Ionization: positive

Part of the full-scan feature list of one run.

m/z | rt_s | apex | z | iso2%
652.548 | 1031 | 1.1e1 | - | -
639.545 | 1031 | 1.1e1 | - | -
562.533 | 1032 | 5.3e1 | - | -
690.685 | 1032 | 4.8e1 | - | -
649.631 | 1032 | 4.6e1 | - | -
686.658 | 1032 | 4.4e1 | - | -
603.564 | 1032 | 2.8e1 | - | -
186.149 | 1032 | 2.2e1 | - | -
197.975 | 1032 | 2.2e1 | - | -
702.859 | 1032 | 2.0e1 | - | -
626.660 | 1032 | 1.9e1 | - | -
802.789 | 1032 | 1.8e1 | - | -
257.134 | 1032 | 1.8e1 | - | -
664.674 | 1033 | 5.5e1 | - | -
630.601 | 1033 | 4.9e1 | 1 | -
652.675 | 1033 | 4.9e1 | - | -
658.631 | 1033 | 4.7e1 | - | -
607.604 | 1033 | 4.7e1 | - | -
680.677 | 1033 | 3.9e1 | - | -
534.500 | 1033 | 3.9e1 | - | -
368.388 | 1033 | 2.6e1 | - | -
689.685 | 1033 | 2.5e1 | - | -
509.489 | 1033 | 2.2e1 | - | -
733.747 | 1033 | 1.4e1 | - | -
536.513 | 1033 | 5.1e1 | - | -
420.323 | 1033 | 4.9e1 | - | -
859.604 | 1033 | 4.2e1 | - | -
275.166 | 1033 | 1.5e1 | - | -
365.886 | 1033 | 1.4e1 | - | -
400.312 | 1033 | 1.3e1 | - | -
538.539 | 1034 | 5.6e1 | - | -
487.362 | 1034 | 5.2e1 | - | -
531.388 | 1034 | 4.0e1 | - | -
540.553 | 1034 | 3.9e1 | - | -
498.908 | 1034 | 3.5e1 | - | -
480.446 | 1034 | 2.0e1 | - | -
766.730 | 1034 | 1.9e1 | - | -
574.531 | 1034 | 4.5e1 | - | -
586.536 | 1034 | 3.6e1 | - | -
575.414 | 1034 | 3.2e1 | - | -
326.878 | 1034 | 2.8e1 | - | -
714.697 | 1034 | 2.6e1 | - | -
528.549 | 1034 | 2.0e1 | - | -
702.689 | 1035 | 5.0e1 | - | -
688.672 | 1035 | 4.6e1 | - | -
575.523 | 1035 | 3.9e1 | - | -
526.535 | 1035 | 3.5e1 | - | -
679.681 | 1035 | 3.4e1 | - | -
556.581 | 1035 | 3.0e1 | - | -
682.650 | 1035 | 2.9e1 | - | -
537.917 | 1035 | 2.8e1 | - | -
545.480 | 1035 | 2.0e1 | - | -
841.791 | 1035 | 1.8e1 | - | -
641.583 | 1035 | 1.3e1 | - | -
630.596 | 1035 | 5.7e1 | - | -
355.282 | 1035 | 4.9e1 | - | -
633.618 | 1035 | 3.8e1 | - | -
553.550 | 1035 | 3.3e1 | - | -
182.194 | 1035 | 3.1e1 | - | -
572.518 | 1035 | 2.8e1 | - | -
541.552 | 1035 | 2.6e1 | - | -
584.623 | 1035 | 2.4e1 | - | -
747.522 | 1035 | 1.5e1 | - | -
731.748 | 1035 | 1.4e1 | - | -
605.581 | 1036 | 4.3e1 | - | -
666.685 | 1036 | 4.1e1 | - | -
625.643 | 1036 | 2.6e1 | - | -
694.705 | 1036 | 2.4e1 | - | -
559.498 | 1036 | 2.2e1 | - | -
676.669 | 1036 | 5.2e1 | - | -
538.530 | 1036 | 4.6e1 | - | -
607.589 | 1036 | 4.3e1 | - | -
642.597 | 1036 | 4.2e1 | - | -
611.636 | 1036 | 3.5e1 | - | -
691.699 | 1036 | 2.9e1 | - | -
520.481 | 1036 | 2.8e1 | - | -
525.524 | 1036 | 2.8e1 | - | -
535.500 | 1036 | 2.5e1 | - | -
696.635 | 1036 | 1.9e1 | - | -
507.467 | 1036 | 1.8e1 | - | -
663.457 | 1037 | 5.5e1 | 1 | -
548.511 | 1037 | 4.1e1 | - | -
619.597 | 1037 | 3.7e1 | - | -
765.550 | 1037 | 3.6e1 | - | -
422.331 | 1037 | 2.4e1 | - | -
770.859 | 1037 | 2.1e1 | - | -
103.956 | 1037 | 2.0e1 | - | -
414.269 | 1037 | 1.9e1 | - | -
124.090 | 1037 | 1.6e1 | - | -
304.298 | 1037 | 1.5e1 | - | -
758.219 | 1037 | 1.4e1 | - | -
554.556 | 1037 | 5.2e1 | - | -
560.523 | 1037 | 3.4e1 | - | -
512.526 | 1037 | 3.3e1 | - | -
694.493 | 1037 | 2.9e1 | - | -
217.110 | 1037 | 2.8e1 | - | -
508.474 | 1037 | 2.7e1 | - | -
802.779 | 1037 | 2.4e1 | - | -
710.517 | 1037 | 1.8e1 | - | -
838.844 | 1037 | 1.7e1 | - | -
